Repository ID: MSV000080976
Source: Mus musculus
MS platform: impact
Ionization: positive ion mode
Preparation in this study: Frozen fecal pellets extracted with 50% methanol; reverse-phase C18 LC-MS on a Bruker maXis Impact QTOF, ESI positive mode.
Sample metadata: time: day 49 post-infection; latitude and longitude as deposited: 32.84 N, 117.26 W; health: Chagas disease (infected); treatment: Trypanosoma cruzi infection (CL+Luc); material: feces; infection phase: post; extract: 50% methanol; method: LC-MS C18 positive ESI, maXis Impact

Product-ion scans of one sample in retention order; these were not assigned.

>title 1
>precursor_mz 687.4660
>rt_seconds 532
m/z | intensità (%)
133.0917 | 100
117.0970 | 94
175.1376 | 84
629.4227 | 70
684.4473 | 58
99.0872 | 51
157.1273 | 47
447.2945 | 44
87.0510 | 44
166.0949 | 42
629.7597 | 41
684.1096 | 39
685.4685 | 38
630.0872 | 35

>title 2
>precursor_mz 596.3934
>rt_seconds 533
m/z | intensità (%)
596.3923 | 100
447.2907 | 15
389.2505 | 15
117.0973 | 11
505.3368 | 10
313.2023 | 10
349.1862 | 10
563.3770 | 9
581.3528 | 7
593.3759 | 7
175.1370 | 6
476.8030 | 6
331.2101 | 6
523.3137 | 5

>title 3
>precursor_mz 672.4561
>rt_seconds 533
m/z | intensità (%)
670.4575 | 100
669.4455 | 21
669.9522 | 17
175.1376 | 12
117.0965 | 11
133.0922 | 10
177.1159 | 9
157.1269 | 8
89.0665 | 8
233.1793 | 7
389.2495 | 6
81.0374 | 5
115.0810 | 5
99.0852 | 4

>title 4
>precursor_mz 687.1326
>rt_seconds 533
m/z | intensità (%)
117.0976 | 100
175.1379 | 52
505.3352 | 49
629.4215 | 44
133.0918 | 44
629.7533 | 41
684.4452 | 38
389.2509 | 38
447.2923 | 38
177.1163 | 37
115.0810 | 33
563.3746 | 32
684.1093 | 31
99.0859 | 29

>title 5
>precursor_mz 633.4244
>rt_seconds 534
m/z | intensità (%)
117.0972 | 100
630.4057 | 56
631.3981 | 54
630.0709 | 47
631.0603 | 44
175.1362 | 41
389.2466 | 32
115.0801 | 31
630.7410 | 31
103.0451 | 29
447.2955 | 25
505.3363 | 23
611.0729 | 22
99.0868 | 19

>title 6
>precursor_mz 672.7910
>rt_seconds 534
m/z | intensità (%)
670.4567 | 100
670.9587 | 76
133.0914 | 19
669.4446 | 17
669.9547 | 15
117.0963 | 14
175.1391 | 13
447.2974 | 12
505.3377 | 10
621.4179 | 10
115.0801 | 9
157.1288 | 9
177.1177 | 9
389.2499 | 8

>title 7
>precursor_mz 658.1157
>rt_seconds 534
m/z | intensità (%)
117.0977 | 100
133.0920 | 94
447.2921 | 79
655.0945 | 46
505.3351 | 45
389.2559 | 42
115.0808 | 40
233.1785 | 39
157.1274 | 39
99.0876 | 38
177.1185 | 37
175.1373 | 36
654.7565 | 34
655.4143 | 28

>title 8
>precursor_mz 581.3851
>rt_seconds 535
m/z | intensità (%)
581.3824 | 100
299.1414 | 73
389.2538 | 15
447.2971 | 13
505.3394 | 13
117.0967 | 11
313.2016 | 10
233.1797 | 10
331.2112 | 9
133.0925 | 7
175.1383 | 7
371.2436 | 7
305.1624 | 7
300.1463 | 7

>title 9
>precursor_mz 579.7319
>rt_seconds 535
m/z | intensità (%)
447.2968 | 100
117.0974 | 81
389.2542 | 60
299.1434 | 60
505.3302 | 55
175.1392 | 55
371.2490 | 47
313.1987 | 44
576.3733 | 37
577.3583 | 30
483.3104 | 30
479.2899 | 29
363.2043 | 29
305.1615 | 28

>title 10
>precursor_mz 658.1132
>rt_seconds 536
m/z | intensità (%)
117.0975 | 100
389.2520 | 77
175.1400 | 75
447.2922 | 62
89.0668 | 62
505.3340 | 56
133.0902 | 50
157.1266 | 48
563.3717 | 41
115.0816 | 36
177.1189 | 35
655.4332 | 34
654.7496 | 33
655.0971 | 32

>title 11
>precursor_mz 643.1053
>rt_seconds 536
m/z | intensità (%)
117.0966 | 100
640.4191 | 72
640.7573 | 49
505.3344 | 45
175.1381 | 43
133.0923 | 38
177.1174 | 37
640.0722 | 36
389.2532 | 35
99.0862 | 33
447.2980 | 31
87.0508 | 30
89.0669 | 29
115.0825 | 26

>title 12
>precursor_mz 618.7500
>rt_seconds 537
m/z | intensità (%)
615.7375 | 100
615.4050 | 77
616.0720 | 55
117.0969 | 52
389.2527 | 46
447.2954 | 35
175.1369 | 26
616.4017 | 25
313.2013 | 22
133.0918 | 18
505.3391 | 17
87.0507 | 17
421.2072 | 16
563.3770 | 16
